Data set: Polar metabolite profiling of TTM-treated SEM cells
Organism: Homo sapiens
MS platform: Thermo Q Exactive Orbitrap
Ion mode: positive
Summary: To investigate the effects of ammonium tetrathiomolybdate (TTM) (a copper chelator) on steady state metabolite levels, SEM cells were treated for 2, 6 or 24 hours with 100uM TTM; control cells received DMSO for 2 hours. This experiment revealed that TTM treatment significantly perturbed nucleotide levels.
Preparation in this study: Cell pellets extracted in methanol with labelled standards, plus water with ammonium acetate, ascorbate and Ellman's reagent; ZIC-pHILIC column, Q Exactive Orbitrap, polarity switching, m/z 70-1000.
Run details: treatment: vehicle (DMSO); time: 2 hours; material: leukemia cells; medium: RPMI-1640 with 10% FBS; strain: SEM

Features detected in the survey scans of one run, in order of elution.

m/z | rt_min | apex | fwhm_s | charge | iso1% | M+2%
141.139 | 19.00 | 1.6e5 | 85 | - | - | -
602.796 | 19.00 | 1.4e5 | 23 | - | - | -
748.777 | 19.00 | 9.2e4 | 25 | - | - | -
478.796 | 19.02 | 7.8e5 | 32 | - | - | -
202.181 | 19.02 | 5.3e5 | 84 | - | - | -
111.092 | 19.02 | 5.3e5 | 78 | - | - | -
350.849 | 19.02 | 5.3e5 | 23 | - | - | -
518.788 | 19.02 | 3.8e5 | 28 | - | - | -
434.831 | 19.02 | 3.6e5 | 23 | - | - | -
313.144 | 19.02 | 1.2e5 | 62 | - | - | -
308.857 | 19.04 | 4.5e5 | 20 | - | - | -
584.760 | 19.04 | 3.7e5 | 22 | - | - | -
456.814 | 19.04 | 3.1e5 | 26 | - | - | -
600.734 | 19.04 | 2.8e5 | 37 | - | - | -
312.893 | 19.04 | 2.8e5 | 21 | - | - | -
496.832 | 19.04 | 2.1e5 | 19 | - | - | -
328.867 | 19.04 | 1.9e5 | 21 | - | - | -
390.802 | 19.04 | 1.7e5 | 26 | - | - | -
640.752 | 19.04 | 1.6e5 | 32 | - | - | -
580.815 | 19.04 | 1.3e5 | 16 | - | - | -
429.241 | 19.04 | 1.3e5 | 61 | - | - | -
284.877 | 19.04 | 1.3e5 | 21 | - | - | -
640.725 | 19.04 | 1.1e5 | 19 | - | - | -
160.895 | 19.04 | 1.1e5 | 7 | - | - | -
199.170 | 19.04 | 9.5e4 | 75 | - | - | -
428.797 | 19.06 | 6.3e5 | 33 | - | - | -
366.823 | 19.06 | 2.8e5 | 21 | - | - | -
324.831 | 19.06 | 2.7e5 | 19 | - | - | -
534.762 | 19.06 | 2.5e5 | 37 | - | - | -
444.771 | 19.06 | 2.5e5 | 25 | - | - | -
144.923 | 19.06 | 2.4e5 | 20 | - | - | -
430.795 | 19.06 | 1.9e5 | 21 | - | - | -
624.778 | 19.06 | 1.9e5 | 22 | - | - | -
518.814 | 19.06 | 1.8e5 | 27 | - | - | -
686.778 | 19.06 | 1.8e5 | 14 | - | - | -
578.752 | 19.06 | 1.7e5 | 28 | - | - | -
662.734 | 19.06 | 1.6e5 | 37 | - | - | -
706.698 | 19.06 | 1.5e5 | 23 | - | - | -
512.806 | 19.06 | 1.5e5 | 19 | - | - | -
702.752 | 19.06 | 1.4e5 | 20 | - | - | -
496.768 | 19.06 | 1.4e5 | 28 | - | - | -
558.833 | 19.06 | 1.4e5 | 26 | - | - | -
534.788 | 19.06 | 1.3e5 | 26 | - | - | -
210.090 | 19.06 | 1.2e5 | 33 | - | - | -
164.898 | 19.06 | 1.1e5 | 19 | - | - | -
480.794 | 19.06 | 1.0e5 | 33 | - | - | -
616.708 | 19.08 | 1.8e5 | 26 | - | - | -
724.735 | 19.08 | 1.5e5 | 30 | - | - | -
109.102 | 19.08 | 1.4e5 | 81 | - | - | -
684.716 | 19.08 | 1.4e5 | 30 | - | - | -
160.909 | 19.08 | 1.3e5 | 15 | - | - | -
802.708 | 19.08 | 9.4e4 | 26 | - | - | -
722.672 | 19.08 | 9.3e4 | 24 | - | - | -
388.805 | 19.10 | 8.3e5 | 24 | - | - | -
80.954 | 19.10 | 2.5e5 | 27 | - | - | -
618.770 | 19.10 | 1.3e5 | 33 | - | - | -
488.762 | 19.10 | 1.2e5 | 20 | - | - | -
218.866 | 19.10 | 1.1e5 | 18 | - | - | -
512.742 | 19.10 | 9.6e4 | 24 | - | - | -
216.868 | 19.12 | 4.7e5 | 18 | - | - | -
284.838 | 19.12 | 4.1e5 | 18 | - | - | -
338.807 | 19.12 | 3.0e5 | 19 | - | - | -
656.726 | 19.12 | 1.1e5 | 25 | - | - | -
344.841 | 19.12 | 1.0e5 | 15 | - | - | -
244.884 | 19.12 | 9.4e4 | 16 | - | - | -
196.938 | 19.12 | 9.4e4 | 29 | - | - | -
178.874 | 19.14 | 5.5e5 | 18 | - | - | -
129.139 | 19.14 | 5.4e5 | 98 | - | - | -
298.814 | 19.14 | 3.5e5 | 16 | - | - | -
96.928 | 19.14 | 2.7e5 | 20 | - | - | -
240.887 | 19.14 | 2.0e5 | 20 | - | - | -
550.736 | 19.14 | 1.5e5 | 22 | - | - | -
678.708 | 19.14 | 1.1e5 | 30 | - | - | -
746.718 | 19.14 | 1.1e5 | 38 | - | - | -
198.923 | 19.14 | 1.1e5 | 25 | - | - | -
466.780 | 19.14 | 1.0e5 | 20 | - | - | -
300.812 | 19.14 | 9.1e4 | 19 | - | - | -
307.862 | 19.14 | 9.0e4 | 20 | - | - | -
494.770 | 19.16 | 5.7e5 | 34 | - | - | -
202.893 | 19.16 | 3.1e5 | 21 | - | - | -
404.779 | 19.16 | 2.4e5 | 21 | - | - | -
718.727 | 19.16 | 1.4e5 | 21 | - | - | -
556.770 | 19.16 | 1.4e5 | 34 | - | - | -
574.806 | 19.16 | 1.2e5 | 21 | - | - | -
700.690 | 19.16 | 1.0e5 | 26 | - | - | -
526.718 | 19.16 | 1.0e5 | 16 | - | - | -
446.770 | 19.16 | 1.0e5 | 16 | - | - | -
510.744 | 19.18 | 3.0e5 | 26 | - | - | -
420.333 | 19.18 | 2.5e5 | 86 | - | - | -
450.806 | 19.18 | 2.3e5 | 22 | - | - | -
472.788 | 19.18 | 2.1e5 | 22 | - | - | -
279.160 | 19.18 | 2.0e5 | 88 | - | - | -
594.726 | 19.18 | 1.3e5 | 20 | - | - | -
634.744 | 19.18 | 9.7e4 | 24 | - | - | -
149.060 | 19.20 | 1.2e5 | 75 | - | - | -
382.797 | 19.22 | 1.2e5 | 18 | - | - | -
190.050 | 19.24 | 9.3e4 | 75 | - | - | -
421.175 | 19.27 | 1.1e5 | 70 | - | - | -
155.107 | 19.35 | 1.5e5 | 77 | - | - | -
154.045 | 19.41 | 2.6e5 | 75 | - | - | -
119.090 | 19.41 | 1.2e5 | 76 | - | - | -
139.051 | 19.43 | 1.1e5 | 56 | - | - | -
276.196 | 19.53 | 1.4e5 | 77 | - | - | -
239.149 | 19.55 | 1.8e5 | 69 | - | - | -
226.181 | 19.55 | 1.3e5 | 82 | - | - | -
172.117 | 19.55 | 1.1e5 | 71 | - | - | -
399.251 | 19.55 | 9.8e4 | 78 | - | - | -
172.134 | 19.59 | 6.4e5 | 77 | 1 | 10 | -
228.196 | 19.59 | 2.8e5 | 83 | - | - | -
194.118 | 19.61 | 5.4e5 | 75 | - | - | -
251.186 | 19.61 | 2.4e5 | 68 | - | - | -
184.181 | 19.61 | 2.2e5 | 82 | - | - | -
171.138 | 19.61 | 1.9e5 | 81 | - | - | -
184.061 | 19.61 | 1.6e5 | 86 | - | - | -
170.118 | 19.61 | 1.3e5 | 67 | - | - | -
237.170 | 19.61 | 9.2e4 | 71 | - | - | -
193.134 | 19.69 | 1.6e5 | 88 | - | - | -
214.091 | 19.74 | 2.9e5 | 68 | - | - | -
213.099 | 19.78 | 4.8e5 | 71 | - | - | -
194.085 | 19.78 | 1.6e5 | 62 | - | - | -
309.228 | 19.78 | 1.3e5 | 62 | - | - | -
449.339 | 19.80 | 1.1e5 | 56 | - | - | -
168.139 | 19.88 | 2.4e5 | 83 | - | - | -
152.048 | 19.96 | 7.6e5 | 79 | - | - | -
239.140 | 19.96 | 5.0e5 | 62 | - | - | -
161.051 | 19.96 | 2.4e5 | 43 | - | - | -
180.087 | 19.96 | 1.5e5 | 54 | - | - | -
197.018 | 19.96 | 1.3e5 | 21 | - | - | -
390.878 | 19.96 | 1.2e5 | 12 | - | - | -
143.040 | 19.98 | 4.5e5 | 41 | - | - | -
270.149 | 19.98 | 3.6e5 | 46 | - | - | -
104.071 | 19.98 | 2.5e5 | 74 | - | - | -
151.097 | 19.98 | 1.4e5 | 81 | - | - | -
139.018 | 19.98 | 1.3e5 | 39 | - | - | -
119.040 | 19.98 | 1.2e5 | 40 | - | - | -
190.108 | 19.98 | 1.0e5 | 59 | - | - | -
438.841 | 19.98 | 9.3e4 | 11 | - | - | -
